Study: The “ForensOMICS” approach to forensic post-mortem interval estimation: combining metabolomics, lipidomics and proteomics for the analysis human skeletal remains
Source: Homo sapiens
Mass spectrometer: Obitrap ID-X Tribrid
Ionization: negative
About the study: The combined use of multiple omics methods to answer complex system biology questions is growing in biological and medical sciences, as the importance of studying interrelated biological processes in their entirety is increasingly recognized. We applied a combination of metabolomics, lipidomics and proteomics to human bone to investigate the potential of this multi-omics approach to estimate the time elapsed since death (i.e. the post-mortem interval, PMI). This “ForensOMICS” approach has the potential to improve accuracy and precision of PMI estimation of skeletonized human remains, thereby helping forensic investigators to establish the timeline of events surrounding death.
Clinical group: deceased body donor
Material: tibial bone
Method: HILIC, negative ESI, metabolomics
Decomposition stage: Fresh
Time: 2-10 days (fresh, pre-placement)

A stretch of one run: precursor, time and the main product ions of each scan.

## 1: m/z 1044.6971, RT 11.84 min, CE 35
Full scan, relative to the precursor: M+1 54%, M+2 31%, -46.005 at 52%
<109.0355, 127>
<110.9227, 91>
<173.9577, 130>
<182.9628, 155>
<225.1305, 132>
<235.9440, 164>
<301.2663, 163>
<518.2797, 153>
<771.0894, 190>
<776.5468, 466>
<866.5960, 999>
<908.6408, 572>
<998.0539, 209>

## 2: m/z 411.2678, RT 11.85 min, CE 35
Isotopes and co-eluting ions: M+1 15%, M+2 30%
<78.9185, 999>
<84.9267, 785>
<101.9674, 682>
<258.7199, 840>
<272.9298, 685>
<302.3383, 754>

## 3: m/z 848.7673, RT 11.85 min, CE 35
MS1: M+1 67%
<90.0317, 156>
<100.8526, 140>
<104.9178, 251>
<120.9556, 155>
<129.0382, 181>
<163.1680, 221>
<174.9557, 237>
<213.9520, 232>
<260.0647, 255>
<281.2478, 375>
<381.4113, 265>
<503.4521, 254>
<572.3301, 265>
<628.5212, 543>
<670.5677, 945>
<785.2202, 293>
<802.6646, 999>
<812.6819, 270>

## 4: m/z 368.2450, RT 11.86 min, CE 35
<74.9652, 316>
<224.0760, 697>
<296.0968, 459>
<307.0710, 329>
<324.0923, 999>

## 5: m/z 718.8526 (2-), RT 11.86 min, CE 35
<124.1044, 61>
<124.1458, 57>
<132.9884, 56>
<149.3385, 66>
<165.9961, 76>
<173.4039, 999>
<174.9548, 298>
<183.7852, 74>
<242.9414, 195>
<250.1575, 83>
<310.9289, 159>
<334.5699, 91>
<378.9168, 191>
<391.3504, 101>
<491.2067, 110>
<612.0288, 103>
<672.3606, 152>

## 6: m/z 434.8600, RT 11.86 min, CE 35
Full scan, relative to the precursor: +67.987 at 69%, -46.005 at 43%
<94.9246, 999>
<104.9732, 745>
<279.9892, 655>
<336.9217, 587>
<345.3676, 581>
<428.1705, 610>

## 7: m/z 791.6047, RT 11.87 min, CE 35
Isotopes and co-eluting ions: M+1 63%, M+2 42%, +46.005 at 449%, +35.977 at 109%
<140.8838, 84>
<159.0535, 92>
<183.7919, 93>
<191.2388, 95>
<220.7854, 127>
<320.8724, 109>
<364.2807, 122>
<399.9100, 154>
<412.7922, 151>
<472.3622, 124>
<518.7588, 138>
<595.2444, 132>
<605.1278, 128>
<623.3162, 121>
<627.5211, 290>
<655.5486, 999>
<736.5473, 136>
<745.5994, 547>

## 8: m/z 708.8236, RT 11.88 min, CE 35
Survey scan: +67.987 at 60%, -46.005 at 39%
<99.0790, 644>
<128.8422, 588>
<164.9273, 743>
<174.9558, 843>
<184.9075, 702>
<368.8905, 999>
<471.2411, 643>
<546.4750, 669>
<627.3541, 632>
<644.4979, 775>

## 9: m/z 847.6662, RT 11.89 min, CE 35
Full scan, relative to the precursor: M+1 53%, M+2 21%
<104.8492, 124>
<169.0988, 165>
<203.8206, 225>
<423.1785, 240>
<526.4560, 247>
<532.8590, 199>
<598.3267, 188>
<609.6266, 192>
<627.5172, 686>
<631.4835, 217>
<669.5653, 999>
<671.8337, 279>
<801.6588, 664>
<824.1056, 198>

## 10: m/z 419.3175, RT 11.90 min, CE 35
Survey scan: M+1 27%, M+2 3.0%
<71.9259, 328>
<89.0239, 773>
<127.8402, 309>
<128.1115, 334>
<148.9489, 532>
<148.9560, 552>
<154.1783, 350>
<155.1841, 330>
<312.9322, 388>
<325.0166, 360>
<351.2909, 426>
<357.2830, 999>

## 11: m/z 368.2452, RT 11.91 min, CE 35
<212.7556, 324>
<224.0760, 522>
<251.9136, 282>
<255.0619, 301>
<296.0962, 508>
<324.0906, 999>

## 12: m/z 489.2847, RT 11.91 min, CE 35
<68.9953, 330>
<112.9848, 999>
<143.9489, 326>
<319.1848, 365>
<457.9745, 337>

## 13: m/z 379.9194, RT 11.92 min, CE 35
<90.9764, 302>
<146.9608, 409>
<147.0919, 315>
<174.9554, 586>
<175.9584, 999>
<219.2700, 327>
<265.2821, 308>
<356.4323, 318>

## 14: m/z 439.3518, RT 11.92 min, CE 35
<79.9025, 488>
<81.9445, 552>
<136.0380, 523>
<166.9230, 999>
<174.9551, 718>
<203.9028, 600>
<259.3138, 577>
<264.8163, 562>
<354.7926, 636>

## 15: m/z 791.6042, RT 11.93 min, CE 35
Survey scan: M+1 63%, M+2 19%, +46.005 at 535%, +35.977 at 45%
<89.0771, 119>
<149.9308, 228>
<156.8981, 214>
<188.1775, 233>
<407.9616, 304>
<612.0425, 260>
<627.5148, 383>
<655.5502, 999>
<732.4124, 249>
<745.5995, 713>

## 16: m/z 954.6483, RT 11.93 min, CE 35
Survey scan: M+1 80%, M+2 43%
<108.0249, 136>
<123.9833, 142>
<143.0350, 158>
<322.7099, 195>
<420.1601, 190>
<430.9947, 203>
<738.0103, 272>
<778.5507, 390>
<910.6467, 999>

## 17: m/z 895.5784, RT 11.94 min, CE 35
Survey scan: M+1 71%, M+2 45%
<104.9971, 146>
<115.9638, 125>
<254.9004, 225>
<315.7238, 248>
<519.6566, 199>
<666.7640, 190>
<822.4178, 218>
<849.5720, 999>

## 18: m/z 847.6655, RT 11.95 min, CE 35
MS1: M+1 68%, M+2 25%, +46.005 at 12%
<104.9618, 196>
<122.9023, 194>
<122.9384, 238>
<128.9656, 220>
<133.0655, 214>
<154.0916, 204>
<236.8193, 273>
<278.0931, 249>
<281.0995, 232>
<475.2567, 291>
<602.8646, 307>
<627.5180, 999>
<669.5658, 991>
<751.9157, 306>
<801.6571, 817>

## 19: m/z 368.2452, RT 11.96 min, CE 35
<75.0179, 520>
<97.9480, 594>
<106.8961, 704>
<226.2558, 540>
<260.0801, 643>
<269.3256, 585>
<296.0964, 791>
<308.0182, 555>
<316.1788, 564>
<324.0901, 999>
<361.1223, 501>

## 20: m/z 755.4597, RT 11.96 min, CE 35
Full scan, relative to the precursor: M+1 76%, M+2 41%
<104.9488, 438>
<123.9508, 456>
<127.9356, 417>
<197.2168, 472>
<215.8004, 622>
<343.2665, 556>
<462.4152, 562>
<557.5899, 629>
<577.3583, 999>
<619.4039, 922>
<709.4499, 776>

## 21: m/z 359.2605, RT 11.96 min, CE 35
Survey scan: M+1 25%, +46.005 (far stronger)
<164.9263, 339>
<197.9418, 219>
<200.0989, 203>
<214.9867, 230>
<273.7277, 190>
<331.2656, 999>

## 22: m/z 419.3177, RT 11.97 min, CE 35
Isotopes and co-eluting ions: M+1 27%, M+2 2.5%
<67.0191, 300>
<76.0643, 340>
<89.0238, 682>
<245.2153, 370>
<307.8862, 351>
<340.1920, 321>
<357.2815, 999>
<404.1746, 363>

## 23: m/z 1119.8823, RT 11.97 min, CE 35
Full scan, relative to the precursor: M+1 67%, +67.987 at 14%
<115.0521, 88>
<157.1445, 122>
<161.8469, 150>
<237.1612, 128>
<268.8079, 165>
<311.6866, 139>
<311.7073, 165>
<347.8650, 156>
<407.0243, 140>
<413.7733, 140>
<433.3484, 163>
<554.6292, 173>
<687.4805, 187>
<883.6769, 152>
<941.7804, 999>
<1088.9897, 154>

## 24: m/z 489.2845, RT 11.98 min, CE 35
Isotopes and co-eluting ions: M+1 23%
<68.9953, 267>
<112.9848, 999>
<190.1144, 266>
<238.7862, 275>
<256.7942, 293>
<259.8792, 239>
<291.0047, 240>

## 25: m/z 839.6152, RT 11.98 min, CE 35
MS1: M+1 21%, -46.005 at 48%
<91.9526, 430>
<95.0684, 361>
<104.9748, 443>
<108.9890, 451>
<150.8651, 607>
<182.1928, 720>
<339.2144, 762>
<383.0520, 882>
<703.5612, 833>
<708.8388, 858>
<790.2230, 850>
<793.6094, 999>
<817.8217, 966>

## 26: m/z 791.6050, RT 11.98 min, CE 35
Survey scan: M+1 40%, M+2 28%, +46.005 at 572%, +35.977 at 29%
<135.8215, 211>
<179.9862, 248>
<184.9496, 255>
<207.2284, 266>
<251.0669, 332>
<281.8358, 298>
<364.2330, 240>
<421.8770, 287>
<627.5187, 407>
<655.5507, 999>
<683.2225, 290>
<701.2750, 335>
<745.5992, 567>
<774.5930, 274>

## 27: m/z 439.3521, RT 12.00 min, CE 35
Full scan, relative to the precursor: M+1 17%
<79.8826, 692>
<114.1529, 730>
<139.8381, 781>
<140.8906, 720>
<146.0174, 909>
<146.9603, 859>
<149.1377, 827>
<166.9228, 999>
<187.9790, 694>
<188.1008, 716>
<222.2671, 744>
<234.9108, 989>
<370.2172, 798>

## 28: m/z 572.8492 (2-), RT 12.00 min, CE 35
<135.6954, 126>
<147.2855, 174>
<147.2922, 213>
<147.3009, 168>
<147.3094, 630>
<147.3188, 332>
<147.3267, 198>
<152.3188, 126>
<164.9261, 188>
<173.4073, 999>
<192.8031, 135>
<232.9136, 183>
<267.5766, 174>
<327.9434, 159>
<328.7202, 186>
<479.1267, 167>
<526.3345, 157>
<588.7777, 151>

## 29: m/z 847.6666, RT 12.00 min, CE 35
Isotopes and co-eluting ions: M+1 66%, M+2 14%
<90.0285, 150>
<90.0675, 154>
<92.8602, 180>
<101.8559, 207>
<108.0031, 187>
<259.1404, 306>
<326.0124, 316>
<452.0103, 401>
<627.5160, 870>
<669.5637, 999>
<741.6047, 455>
<754.9407, 352>
<801.6621, 834>

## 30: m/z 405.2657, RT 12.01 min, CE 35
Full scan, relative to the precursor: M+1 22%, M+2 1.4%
<119.0104, 57>
<264.7866, 62>
<296.2481, 68>
<307.0731, 60>
<314.2564, 67>
<331.2657, 89>
<332.2685, 999>
<333.8290, 60>
